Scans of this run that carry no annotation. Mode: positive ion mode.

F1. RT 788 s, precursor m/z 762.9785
677.9648;100 / 721.9565;55 / 695.9681;31 / 739.9710;29 / 540.0062;22 / 602.0259;21 / 477.9985;16 / 623.0313;12 / 678.9710;11 / 622.0090;9 / 270.9770;8 / 696.0257;8 / 179.9812;8 / 508.9110;8 / 601.9839;7 / 661.9784;7 / 723.0012;7 / 300.0586;7

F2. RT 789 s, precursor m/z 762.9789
677.9623;100 / 721.9554;83 / 695.9866;54 / 739.9615;38 / 602.0371;33 / 719.9640;28 / 722.9576;26 / 678.9922;24 / 622.0325;23 / 678.5988;18 / 458.9773;17 / 393.9661;17 / 678.9636;17 / 740.0068;17 / 374.0609;15 / 416.9646;15 / 356.8150;13 / 332.9883;13

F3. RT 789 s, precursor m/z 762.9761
721.9520;100 / 677.9716;88 / 695.9735;82 / 739.9531;50 / 722.9619;43 / 603.0452;27 / 678.9630;26 / 540.0206;25 / 694.0086;25 / 602.0234;24 / 695.8576;23 / 622.0319;22 / 693.9532;19 / 676.9706;17 / 675.8724;15 / 740.0134;15 / 722.0292;15 / 723.9816;15

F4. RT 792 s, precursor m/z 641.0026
602.0147;100 / 622.0288;44 / 297.0054;43 / 541.0122;42 / 640.9970;38 / 602.1473;37 / 173.1293;36 / 592.1153;36 / 603.0231;35 / 473.8681;34 / 626.5439;31 / 620.8514;31 / 518.1045;30 / 360.8517;27 / 540.0056;25 / 638.7903;16

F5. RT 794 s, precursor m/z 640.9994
602.0284;100 / 603.0306;41 / 299.9987;31 / 456.9752;30 / 619.9683;27 / 335.1616;26 / 617.9513;26 / 174.9022;23 / 363.7592;22 / 309.0455;19 / 514.7146;19 / 601.9812;18 / 582.0240;17 / 282.9011;11 / 540.0129;9

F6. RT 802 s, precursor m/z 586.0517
558.0136;100 / 586.0594;44 / 559.0288;29 / 475.9922;21 / 393.9714;20 / 413.9698;14 / 313.0989;14 / 476.9937;13 / 312.9438;12 / 204.9765;12 / 232.9867;12 / 456.0007;12 / 456.2387;11 / 280.8661;10 / 329.9599;9 / 351.9719;9 / 349.9652;9 / 544.6675;8

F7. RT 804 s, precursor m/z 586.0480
558.0201;100 / 586.0472;50 / 393.9724;32 / 411.9804;26 / 476.0125;20 / 172.9660;18 / 503.0021;17 / 494.0157;16 / 256.9917;16 / 247.9953;15 / 415.0013;14 / 535.0359;13 / 391.9966;12 / 559.0317;12 / 309.9594;12 / 540.0161;12 / 267.9442;12 / 478.7751;12

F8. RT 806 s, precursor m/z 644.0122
644.0136;100 / 602.0013;42 / 640.9876;22 / 603.0341;18 / 344.2361;17 / 476.9798;15 / 639.9646;14 / 640.9344;14 / 376.7802;13 / 541.9985;13 / 505.0684;12 / 477.9803;11 / 227.9632;11 / 638.9964;11 / 501.9883;11 / 619.9896;10 / 641.8434;10 / 501.0093;9

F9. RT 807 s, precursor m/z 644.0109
644.0139;100 / 602.0089;24 / 640.9703;12 / 603.0102;10 / 641.0053;10 / 186.9630;9 / 346.0682;9 / 375.9397;9 / 267.9818;8 / 315.9663;8 / 619.0474;7 / 396.7841;7 / 570.1141;6 / 537.9466;6 / 373.8654;6 / 436.7733;6 / 163.0271;5 / 423.0995;5

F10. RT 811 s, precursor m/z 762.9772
677.9663;100 / 721.9472;51 / 602.0173;49 / 695.9771;49 / 540.0066;39 / 622.0408;24 / 678.9730;22 / 270.0063;19 / 636.9410;16 / 482.8931;16 / 675.9919;16 / 697.0101;16 / 584.0435;15 / 394.9726;15 / 541.0423;14 / 722.9534;14 / 442.8768;14 / 706.0018;13

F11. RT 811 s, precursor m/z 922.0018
922.0149;100 / 455.4355;19 / 529.3421;18 / 811.5272;18 / 507.7455;17 / 825.4666;17 / 830.9404;16 / 711.9006;15 / 316.0232;14 / 316.8740;12 / 849.9169;12 / 519.6171;11 / 622.0373;10 / 729.9321;10 / 579.7796;9 / 624.0372;9 / 880.6926;8 / 603.0361;8

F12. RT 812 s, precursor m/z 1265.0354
644.0123;100 / 468.4396;13 / 791.0353;12 / 920.2303;9 / 644.1035;8 / 646.0377;7 / 1180.3311;7 / 644.9933;7 / 645.0524;7 / 642.9156;7 / 1137.7253;7 / 958.4604;6 / 950.0899;5 / 604.7661;5 / 1005.4919;5 / 511.8513;4

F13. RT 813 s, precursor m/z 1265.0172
644.0125;100 / 645.0273;25 / 247.1739;10 / 1007.8534;10 / 274.9734;9 / 646.0066;8 / 448.8103;8 / 642.9363;8 / 524.6992;6 / 644.9814;6 / 568.9330;5 / 902.7523;5 / 806.7305;5 / 875.8665;5

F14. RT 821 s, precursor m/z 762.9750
677.9652;100 / 695.9675;55 / 678.9601;39 / 721.9631;38 / 739.9565;36 / 602.0341;29 / 622.0255;24 / 502.0075;20 / 623.0397;19 / 504.8500;19 / 540.0044;18 / 723.9624;18 / 239.0912;18 / 719.9451;17 / 603.0181;16 / 677.9015;16 / 737.9764;15 / 477.9966;14

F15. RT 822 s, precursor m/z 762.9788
677.9698;100 / 602.0236;66 / 695.9703;51 / 140.0715;34 / 721.9489;31 / 705.9797;24 / 740.9716;22 / 721.8899;20 / 723.9834;20 / 622.0126;19 / 597.0568;18 / 603.0429;17 / 675.9445;16 / 379.8798;15 / 402.9496;15 / 477.9955;15 / 564.0221;14 / 738.9457;14

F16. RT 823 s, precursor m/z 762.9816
677.9594;100 / 721.9504;70 / 602.0286;64 / 739.9658;43 / 622.0298;38 / 695.9598;30 / 311.9496;20 / 722.9479;20 / 331.9674;18 / 678.9658;18 / 726.7600;18 / 527.9131;17 / 617.9576;17 / 713.9670;17 / 693.9481;17 / 676.0280;16 / 678.1930;15 / 621.2707;14

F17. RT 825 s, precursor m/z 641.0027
602.0281;100 / 579.9527;25 / 601.9315;25 / 562.0242;24 / 603.0017;24 / 518.0236;24 / 524.0931;23 / 561.9814;23 / 641.0079;23 / 482.1531;22 / 443.1765;21 / 582.0319;19 / 601.5519;19 / 536.7226;19 / 621.0125;18 / 393.9717;17 / 539.9568;13 / 540.0145;12

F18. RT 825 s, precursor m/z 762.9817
677.9734;100 / 721.9617;79 / 622.0378;40 / 695.9903;34 / 602.0479;24 / 540.0034;21 / 602.0043;21 / 171.0378;21 / 678.9724;21 / 435.8859;20 / 229.0817;18 / 676.9465;16 / 739.9803;15 / 419.1305;14 / 694.2255;14 / 477.9942;14 / 739.9373;14 / 693.9528;13

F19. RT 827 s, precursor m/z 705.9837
705.9733;100 / 644.0062;95 / 602.0146;84 / 645.0024;23 / 590.6611;21 / 669.9973;18 / 582.0485;18 / 471.8557;17 / 639.9660;17 / 485.8916;16 / 459.4316;16 / 622.0617;16 / 168.0186;14 / 622.0279;14 / 637.9463;14 / 643.9453;13 / 582.0111;12 / 560.6616;12

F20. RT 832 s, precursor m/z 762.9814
677.9619;100 / 622.0309;49 / 721.9618;40 / 695.9796;36 / 602.0212;34 / 540.0057;26 / 739.9571;20 / 693.9928;18 / 678.9834;18 / 589.9466;17 / 249.0469;17 / 142.9333;16 / 602.0872;15 / 719.9557;15 / 677.8281;15 / 437.9929;14 / 341.1347;14 / 720.9758;14

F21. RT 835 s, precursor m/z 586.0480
558.0146;100 / 455.9892;35 / 393.9737;20 / 557.9576;19 / 559.0199;15 / 476.0059;14 / 252.9192;14 / 475.9649;13 / 354.8482;12 / 228.8731;12 / 245.9940;11 / 284.9197;11 / 559.1360;11 / 227.9933;11 / 411.9817;10 / 456.9831;10 / 435.9736;9 / 373.9565;9

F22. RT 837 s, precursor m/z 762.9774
677.9648;100 / 602.0174;41 / 739.9732;35 / 603.0259;26 / 393.9743;25 / 722.9561;24 / 696.9769;17 / 440.8784;17 / 673.9534;17 / 140.0702;16 / 637.9627;15 / 694.9958;14 / 409.0747;11 / 539.9839;11 / 509.9311;10 / 678.9964;10 / 295.9396;10 / 529.9519;10

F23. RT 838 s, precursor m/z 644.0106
644.0112;100 / 602.0296;32 / 637.9738;11 / 362.1109;11 / 582.0547;11 / 535.9593;10 / 540.0026;10 / 539.0046;9 / 229.9857;9 / 538.0295;8 / 499.9898;8 / 489.9986;7 / 502.0050;7 / 470.8360;7 / 339.9906;7 / 603.0440;6 / 639.9304;6 / 639.9761;6

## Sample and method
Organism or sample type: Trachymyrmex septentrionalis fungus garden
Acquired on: maXis
Preparation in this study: Fungus garden extracted with DCM:MeOH 2:1; UPLC on Kinetex 1.7 um C18 column (50x2.1 mm) with maXis Q-TOF (Bruker) ESI MS/MS.
Study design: Fungus gardens of the ant Trachymyrmex septentrionalis were extracted and profiled by LC-MS/MS for metabolomics. Samples are numbered fungus garden extracts with no explicit treatment groups, alongside methanol blanks and standard mixes.
This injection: method: C18 UHPLC, maXis Q-TOF ESI; material: fungus garden; extract: DCM:MeOH 2:1
Dataset: 20180213 NSF FGA metadata MassIVE
Tags: Fungus-growing Ants, Trachymyrmex septentrionalis
